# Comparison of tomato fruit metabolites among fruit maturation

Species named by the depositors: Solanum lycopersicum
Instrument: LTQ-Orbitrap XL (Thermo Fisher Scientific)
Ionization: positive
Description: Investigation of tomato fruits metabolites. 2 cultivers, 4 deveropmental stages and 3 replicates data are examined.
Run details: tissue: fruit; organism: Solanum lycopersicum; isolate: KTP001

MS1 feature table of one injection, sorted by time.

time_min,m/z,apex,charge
9.56,248.128,4.4e4,-
9.58,532.250,5.2e4,-
9.58,436.218,3.3e4,-
9.61,145.050,2.3e5,-
9.64,578.093,3.9e4,-
9.64,230.139,3.8e4,-
9.67,376.160,4.2e4,-
9.67,578.239,3.6e4,-
9.70,199.298,6.5e4,-
9.70,327.067,6.0e4,-
9.70,822.303,3.7e4,1
9.73,258.170,7.5e4,-
9.73,578.050,4.6e4,-
9.76,276.181,8.7e4,-
9.76,327.061,3.6e4,-
9.80,244.118,1.0e5,1
9.80,165.055,5.1e4,-
9.80,374.145,4.2e4,-
9.80,578.151,3.5e4,-
9.83,333.191,3.7e4,-
9.83,578.225,3.3e4,-
9.86,195.065,1.2e5,-
9.86,153.127,1.1e5,-
9.86,351.201,4.9e4,-
9.86,171.138,4.4e4,-
9.86,344.134,4.0e4,-
9.92,327.083,5.3e4,-
9.92,291.174,5.2e4,-
9.92,130.526,3.9e4,-
9.99,411.162,8.0e4,-
9.99,327.089,5.3e4,-
10.02,131.086,1.7e5,1
10.02,146.081,4.6e4,-
10.02,578.113,4.6e4,-
10.02,578.089,3.7e4,-
10.05,191.107,1.1e5,-
10.05,434.238,8.6e4,1
10.05,443.100,5.2e4,-
10.05,214.067,4.7e4,-
10.05,794.381,4.6e4,-
10.05,578.222,3.8e4,-
10.08,165.091,3.3e4,-
10.11,389.181,7.2e4,1
10.11,578.077,4.8e4,-
10.13,199.297,6.6e4,-
10.13,578.014,5.4e4,-
10.13,193.086,4.7e4,-
10.13,340.160,3.9e4,-
10.13,190.064,3.5e4,-
10.13,190.047,3.4e4,-
10.16,582.239,7.9e4,-
10.16,181.050,7.1e4,-
10.16,577.987,3.8e4,-
10.16,578.149,3.4e4,-
10.19,343.102,4.6e4,-
10.19,190.061,3.8e4,-
10.19,578.038,3.5e4,-
10.21,360.129,9.2e4,-
10.24,357.106,1.2e5,1
10.24,199.301,5.9e4,-
10.24,271.118,4.5e4,-
10.24,822.303,4.4e4,1
10.24,403.160,3.8e4,-
10.24,259.081,3.8e4,-
10.26,626.229,1.8e5,1
10.26,295.102,1.7e5,-
10.26,400.160,8.6e4,-
10.26,425.066,5.0e4,-
10.26,145.028,5.0e4,-
10.26,731.179,5.0e4,-
10.26,225.528,4.9e4,-
10.26,578.234,4.4e4,-
10.26,190.051,3.9e4,-
10.26,448.218,3.9e4,-
10.26,160.133,3.8e4,-
10.26,419.073,3.7e4,-
10.26,774.282,3.5e4,-
10.26,190.073,3.5e4,-
10.26,190.036,3.3e4,-
10.29,726.224,1.8e5,1
10.29,199.299,7.1e4,-
10.29,578.198,4.5e4,-
10.29,578.003,4.2e4,-
10.29,226.547,4.0e4,-
10.29,190.066,3.7e4,-
10.31,455.027,4.7e4,-
10.31,578.155,4.3e4,-
10.31,190.058,4.1e4,-
10.31,374.076,3.8e4,-
10.31,190.048,3.7e4,-
10.31,578.063,3.5e4,-
10.31,190.076,3.3e4,-
10.33,377.084,1.0e5,1
10.33,235.184,6.5e4,-
10.33,217.542,5.7e4,-
10.33,439.055,5.2e4,-
10.33,327.084,5.0e4,-
10.33,578.131,4.3e4,-
10.33,370.171,4.0e4,-
10.33,248.113,3.6e4,-
